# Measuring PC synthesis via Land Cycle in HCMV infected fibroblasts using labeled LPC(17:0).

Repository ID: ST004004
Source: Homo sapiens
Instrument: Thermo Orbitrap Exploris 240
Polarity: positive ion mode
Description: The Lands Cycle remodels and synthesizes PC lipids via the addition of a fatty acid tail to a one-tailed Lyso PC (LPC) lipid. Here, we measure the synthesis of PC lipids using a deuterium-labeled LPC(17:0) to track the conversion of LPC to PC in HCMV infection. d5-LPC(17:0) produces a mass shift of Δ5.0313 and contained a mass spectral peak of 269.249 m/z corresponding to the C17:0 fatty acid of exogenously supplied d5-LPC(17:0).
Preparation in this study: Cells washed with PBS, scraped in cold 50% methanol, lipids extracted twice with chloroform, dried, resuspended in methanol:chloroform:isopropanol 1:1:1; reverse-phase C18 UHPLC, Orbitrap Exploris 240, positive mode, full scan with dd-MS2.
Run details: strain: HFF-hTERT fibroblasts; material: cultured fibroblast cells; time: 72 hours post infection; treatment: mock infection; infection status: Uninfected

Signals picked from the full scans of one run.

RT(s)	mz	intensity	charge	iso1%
459	970.7187	3.6e5	-	-
459	419.3156	3.5e5	-	-
459	866.5421	2.2e5	-	-
459	834.2393	2.0e5	-	-
460	758.6045	5.3e5	-	-
460	836.5428	3.4e5	-	-
460	894.5621	3.3e5	-	-
460	992.7012	2.4e5	1	58
460	867.5457	2.3e5	-	-
460	828.5747	2.3e5	-	-
460	479.3196	1.9e5	-	-
460	705.5271	1.5e5	-	-
461	338.3418	5.7e5	-	-
461	870.5516	2.3e5	-	-
461	804.5773	1.7e5	-	-
461	864.5717	4.9e5	1	57
461	843.5940	4.4e5	-	-
461	811.6620	3.7e5	-	-
461	834.5254	3.5e5	-	-
461	437.2727	2.7e5	-	-
461	653.6557	2.3e5	-	-
461	359.2046	2.2e5	-	-
461	678.5427	1.6e5	-	-
461	369.3516	1.2e5	-	-
462	552.5351	3.4e5	-	-
462	778.5356	3.0e5	-	-
462	520.4358	2.6e5	-	-
462	832.6390	2.0e5	-	-
462	699.2555	1.9e5	-	-
462	846.5994	1.6e5	-	-
463	587.4647	4.1e5	-	-
463	858.5983	3.7e5	1	76
463	547.4717	3.4e5	1	44
463	788.5437	3.0e5	1	72
463	311.2582	2.4e5	-	-
463	1125.7970	2.1e5	-	-
463	1174.7573	2.0e5	-	-
463	422.2173	1.9e5	-	-
463	835.5275	1.8e5	-	-
463	616.4628	1.6e5	-	-
464	762.5287	4.6e5	1	46
464	770.5077	3.2e5	1	71
464	759.6080	2.2e5	-	-
464	442.2280	1.7e5	-	-
464	1348.8537	1.3e5	-	-
464	560.4789	1.3e5	-	-
464	1428.0767	4.3e5	-	-
464	536.1650	2.8e5	-	-
464	1496.1033	2.6e5	-	-
464	559.5169	2.5e5	-	-
464	740.4961	2.5e5	-	-
464	814.4959	2.3e5	-	-
464	596.6091	2.3e5	-	-
464	848.6153	2.0e5	-	-
464	1494.0913	1.9e5	-	-
464	816.6285	1.7e5	-	-
464	804.6673	1.7e5	-	-
464	339.2895	1.4e5	-	-
465	764.5591	2.8e5	-	-
465	339.3450	1.5e5	-	-
465	1373.8645	1.4e5	-	-
466	561.5239	4.8e5	1	37
466	1404.0794	3.7e5	1	91
466	282.2791	2.2e5	-	-
466	980.7005	2.0e5	-	-
466	1279.8601	1.7e5	-	-
466	460.3055	1.7e5	-	-
466	958.7181	1.7e5	1	69
466	1181.7683	1.5e5	-	-
466	1200.7773	4.9e5	1	61
466	781.6193	2.9e5	-	-
466	803.6633	2.8e5	-	-
466	1235.9077	2.8e5	1	65
466	756.6347	2.5e5	-	-
466	696.6136	2.3e5	-	-
466	723.5995	2.2e5	-	-
466	1172.7433	1.8e5	-	-
466	597.5090	1.6e5	-	-
466	862.5562	9.6e4	-	-
466	448.2695	9.0e4	-	-
467	766.5718	3.7e5	1	56
467	641.5460	3.6e5	1	30
467	778.6154	2.6e5	-	-
467	484.3844	1.5e5	-	-
467	566.5507	1.3e5	-	-
467	688.2000	1.3e5	-	-
467	586.4522	1.1e5	-	-
467	635.4645	3.2e5	-	-
467	1116.7757	2.2e5	-	-
467	636.5561	1.6e5	-	-
467	450.3575	1.6e5	-	-
467	1224.7541	1.4e5	-	-
467	690.5430	1.2e5	-	-
467	550.3527	1.2e5	-	-
467	641.5118	1.0e5	-	-
468	502.2926	2.1e5	-	-
468	550.2172	1.8e5	1	55
468	636.5927	1.5e5	-	-
468	802.5763	1.1e5	-	-
468	355.0701	1.1e5	-	-
468	531.4612	8.9e4	-	-
469	818.5908	3.7e5	-	-
469	742.5360	3.3e5	1	51
469	568.5660	1.9e5	-	-
469	521.3663	1.1e5	-	-
469	393.2903	8.6e4	-	-
469	822.5979	5.3e5	1	50
469	1194.8170	3.5e5	1	112
469	564.4314	2.0e5	-	-
469	807.5710	1.4e5	-	-
469	560.4792	1.3e5	-	-
469	680.4802	1.1e5	-	-
469	369.3515	8.5e4	-	-
470	903.5898	1.2e5	-	-
470	829.6793	1.2e5	-	-
470	766.6146	8.6e4	-	-
471	804.6319	4.8e5	1	53
471	852.5711	1.4e5	-	-
471	575.4643	1.4e5	-	-
471	772.5236	5.2e5	1	47
471	782.6499	4.0e5	1	45
471	820.5230	3.5e5	1	37
471	866.5882	2.4e5	1	39
471	570.5092	2.4e5	-	-
471	788.6623	2.2e5	-	-
471	654.6031	1.8e5	-	-
471	554.5500	1.7e5	-	-
471	764.5759	1.5e5	-	-
471	822.6576	1.4e5	-	-
471	875.6239	1.1e5	-	-
471	569.3663	9.8e4	-	-
471	440.3581	9.8e4	-	-
471	937.5839	9.7e4	-	-
472	1110.7877	3.1e5	-	-
472	1132.7696	2.4e5	1	72
472	890.5857	1.6e5	-	-
472	796.5225	4.6e5	1	47
472	882.5210	1.3e5	-	-
473	1544.1027	1.7e5	-	-
473	1504.1099	1.2e5	-	-
474	844.6061	6.2e5	1	46
474	814.5334	4.4e5	1	44
474	1160.8005	3.9e5	1	66
474	850.6316	3.8e5	-	-
474	823.6677	2.8e5	-	-
474	608.5252	2.3e5	-	-
474	600.5196	5.4e5	1	48
474	668.5828	4.4e5	1	56
474	835.6655	4.0e5	1	71
474	1154.9736	3.5e5	-	-
474	1520.1053	3.0e5	1	110
474	782.6043	2.6e5	-	-
474	1523.1233	2.5e5	-	-
474	833.2409	2.5e5	-	-
474	804.5757	1.9e5	-	-
474	502.4102	1.8e5	-	-
475	1356.9085	5.2e5	1	93
475	1524.1293	4.5e5	-	-
475	860.6144	3.6e5	-	-
475	1542.1404	3.1e5	-	-
475	1536.1069	3.0e5	1	137
475	871.6903	2.9e5	-	-
475	819.6042	2.7e5	-	-
475	341.2685	1.8e5	-	-
475	1137.8069	5.9e5	-	-
475	1122.7874	5.7e5	1	83
475	588.5321	5.3e5	-	-
475	1556.1590	4.8e5	1	92
475	1159.7877	3.9e5	-	-
475	889.6499	3.7e5	-	-
475	830.5221	3.6e5	-	-
475	1550.1262	3.3e5	-	-
475	735.6087	3.1e5	-	-
475	858.5212	3.0e5	1	52
475	784.5228	2.9e5	-	-
475	1560.1054	2.8e5	-	-
475	852.5045	2.2e5	-	-
475	759.6089	2.2e5	-	-
475	680.4797	1.9e5	-	-
476	667.6713	6.0e5	1	43
476	1144.7701	3.5e5	1	80
476	1162.8571	3.1e5	-	-
476	1153.8307	2.9e5	-	-
476	1474.1250	2.1e5	1	114
476	851.6353	2.0e5	-	-
476	814.5615	1.7e5	-	-
476	802.5742	1.4e5	-	-
477	1576.2263	5.5e5	1	80
477	822.6332	3.6e5	-	-
477	1293.8776	2.9e5	-	-
477	784.6193	2.8e5	1	72
477	733.5932	2.0e5	-	-
477	251.1642	1.0e5	-	-
477	826.5733	5.8e5	1	46
477	734.6050	5.5e5	-	-
477	1387.8746	3.7e5	1	91
477	801.0668	3.3e5	2	77
477	732.5903	2.2e5	-	-
477	754.5374	1.7e5	-	-
478	818.5657	5.3e5	1	55
478	868.5562	3.0e5	-	-
478	872.5680	2.9e5	-	-
478	1366.8992	1.8e5	-	-
479	790.0749	3.4e5	-	-
479	738.5403	3.0e5	1	50
479	313.2737	2.5e5	-	-
479	628.5865	2.0e5	-	-
479	800.5576	6.0e5	1	55
479	808.6664	5.2e5	-	-
479	830.6469	4.7e5	1	53
479	763.7285	4.1e5	-	-
479	811.1006	4.0e5	-	-
479	1148.8018	3.9e5	1	71
479	523.5195	3.7e5	-	-
479	520.3630	3.5e5	1	45
479	1170.7851	3.0e5	-	-
479	1073.8554	2.8e5	1	69
479	568.3631	2.8e5	-	-
479	831.6955	2.7e5	1	60
479	745.5581	1.7e5	-	-
479	749.7136	1.5e5	-	-
479	684.5904	1.5e5	-	-
479	870.6236	1.2e5	-	-
479	763.5313	9.5e4	-	-
480	888.6476	4.6e5	-	-
480	828.6389	3.1e5	-	-
480	861.6170	2.5e5	-	-
480	572.4883	2.4e5	-	-
480	624.6400	2.4e5	-	-
480	761.6225	2.3e5	-	-
480	873.5730	2.1e5	-	-
480	946.5746	1.8e5	-	-
480	841.5793	1.8e5	-	-
480	685.6168	1.6e5	-	-
480	274.2739	1.6e5	-	-
480	546.3589	1.6e5	-	-
480	703.5743	1.6e5	-	-
480	616.5415	1.3e5	-	-
480	849.6201	1.2e5	-	-
480	442.2953	1.1e5	-	-
480	870.5569	1.1e5	-	-
480	221.1172	1.1e5	-	-
480	658.5888	1.1e5	-	-
480	848.6154	1.1e5	-	-
480	895.5768	3.5e5	-	-
480	864.5731	1.4e5	-	-
481	562.4100	2.3e5	-	-
482	816.5487	3.0e5	-	-
482	834.5248	2.0e5	-	-
482	838.5590	1.8e5	-	-
482	479.3924	1.5e5	-	-
482	616.4633	1.1e5	-	-
482	850.5569	6.2e4	-	-
483	760.6194	4.6e5	-	-
483	806.5673	4.1e5	1	49
483	828.6923	1.7e5	-	-
483	719.6382	9.8e4	-	-
483	577.5190	9.4e4	-	-
483	341.2685	9.3e4	-	-
483	630.4788	8.1e4	-	-
484	884.5359	1.2e5	-	-
484	537.1658	1.2e5	-	-
484	574.5555	1.1e5	-	-
484	765.6434	1.1e5	-	-
484	537.3949	1.1e5	-	-
484	743.5776	1.0e5	-	-
484	503.3560	7.0e4	-	-
484	616.5325	4.5e5	-	-
484	796.6663	3.4e5	1	55
484	515.4131	3.3e5	1	42
484	532.4388	3.2e5	-	-
484	634.5405	2.9e5	1	36
484	617.5134	1.6e5	-	-
484	817.5518	1.6e5	-	-
484	393.2908	1.2e5	-	-
484	828.5483	1.1e5	-	-
484	894.5723	9.2e4	-	-
484	536.4002	8.1e4	-	-
485	904.6006	2.9e5	1	50
485	718.6350	2.1e5	-	-
485	712.6258	2.0e5	1	66
485	639.4961	1.6e5	-	-
485	921.5918	1.1e5	-	-
485	278.2454	7.5e4	-	-
485	371.1013	7.3e4	-	-
485	972.5885	6.8e4	-	-
485	628.5321	6.6e4	-	-
485	890.6456	6.6e4	-	-
485	313.2737	3.5e5	-	-
485	654.6033	2.8e5	1	43
485	605.4544	1.9e5	-	-
485	633.4870	1.4e5	-	-
485	531.2716	7.5e4	-	-
485	409.1620	7.2e4	-	-
485	425.1738	6.9e4	-	-
485	832.5829	6.4e4	-	-
486	568.5662	4.2e5	1	46
486	798.5386	4.1e5	1	53
486	766.6557	3.0e5	1	64
486	311.2581	2.4e5	-	-
486	626.5716	1.9e5	1	47
486	745.1703	1.6e5	1	61
486	726.5407	1.3e5	-	-
486	590.5485	8.2e4	-	-
486	726.6411	8.1e4	-	-
486	538.1626	6.3e4	-	-
486	634.5770	5.9e4	-	-
487	838.6853	4.3e5	-	-
487	704.5582	2.8e5	1	39
487	268.2999	2.0e5	-	-
487	744.1702	1.8e5	-	-
487	862.5739	1.1e5	-	-
487	567.4982	8.9e4	-	-
487	480.3085	7.7e4	-	-
487	866.5273	6.9e4	-	-
487	599.5035	6.0e4	-	-
487	467.4093	5.5e4	-	-
487	859.6668	1.4e5	-	-
487	355.0700	1.1e5	-	-
487	502.2928	8.5e4	-	-
487	906.2580	7.5e4	-	-
487	363.1568	7.3e4	-	-
489	646.6131	1.1e5	-	-
489	706.5734	1.0e5	-	-
489	837.5465	9.6e4	-	-
489	1153.8292	5.0e5	1	67
489	1202.7924	3.9e5	1	60
489	960.7344	2.1e5	1	78
489	1226.7712	1.7e5	1	89
489	1237.9227	1.5e5	1	69
489	1118.7932	1.4e5	-	-
489	982.7159	1.3e5	1	62
489	1174.7593	1.2e5	-	-
489	888.7281	1.0e5	-	-
489	600.5712	9.4e4	-	-
489	1186.7891	9.0e4	-	-
489	610.4101	8.3e4	-	-
489	1201.7951	7.1e4	-	-
489	916.7440	6.8e4	-	-
489	504.3112	6.0e4	-	-
489	447.3465	5.3e4	-	-
490	803.5762	2.1e5	-	-
490	853.6503	2.1e5	1	26
490	1220.7543	1.3e5	1	64
490	1216.7445	8.1e4	-	-
490	453.2247	7.4e4	-	-
490	630.5568	7.1e4	-	-
490	469.2197	8.6e4	-	-
492	575.5032	5.3e5	1	50
492	1428.0237	2.7e5	-	-
492	682.6828	1.6e5	-	-
492	824.5530	1.0e5	-	-
492	517.4462	6.9e4	-	-
492	825.6847	5.8e5	1	53
492	701.4097	5.3e5	1	44
492	774.5389	4.8e5	1	45
492	607.3908	3.8e5	-	-
492	762.5587	3.0e5	1	54
492	339.2894	2.5e5	-	-
492	608.3944	2.5e5	-	-
492	694.4965	2.4e5	1	45
492	753.4235	1.8e5	-	-
492	1347.8831	1.8e5	1	103
492	577.4800	1.8e5	-	-
492	696.6417	1.4e5	-	-
492	1061.6250	1.3e5	1	100
492	652.5881	1.3e5	-	-
492	847.6661	1.2e5	-	-
492	878.6408	1.0e5	-	-
492	847.6274	1.0e5	-	-
492	831.6950	9.6e4	-	-
492	986.7501	8.7e4	-	-
492	842.5265	8.1e4	-	-
493	802.5740	4.1e5	-	-
493	868.6048	1.2e5	-	-
493	593.5139	1.0e5	-	-
493	786.6320	9.4e4	-	-
493	638.5713	7.3e4	-	-
494	660.5925	5.8e5	1	43
494	593.5975	3.7e5	1	48
494	766.6553	3.0e5	1	56
494	862.6290	2.5e5	-	-
494	572.5249	2.2e5	-	-
494	778.5923	1.8e5	-	-
494	638.6566	1.6e5	-	-
494	1228.0131	1.6e5	-	-
494	537.4873	1.3e5	-	-
494	538.4914	8.6e4	-	-
494	631.4700	8.4e4	-	-
494	783.6068	7.7e4	-	-
494	587.5483	3.8e5	1	34
494	624.6406	2.5e5	-	-
494	877.6388	2.3e5	-	-
494	656.6185	1.4e5	-	-
494	578.4832	9.3e4	-	-
494	771.6356	8.5e4	-	-
494	531.4612	6.6e4	-	-
495	885.7865	2.3e5	1	78
495	842.5631	2.3e5	1	37
495	634.5412	2.1e5	-	-
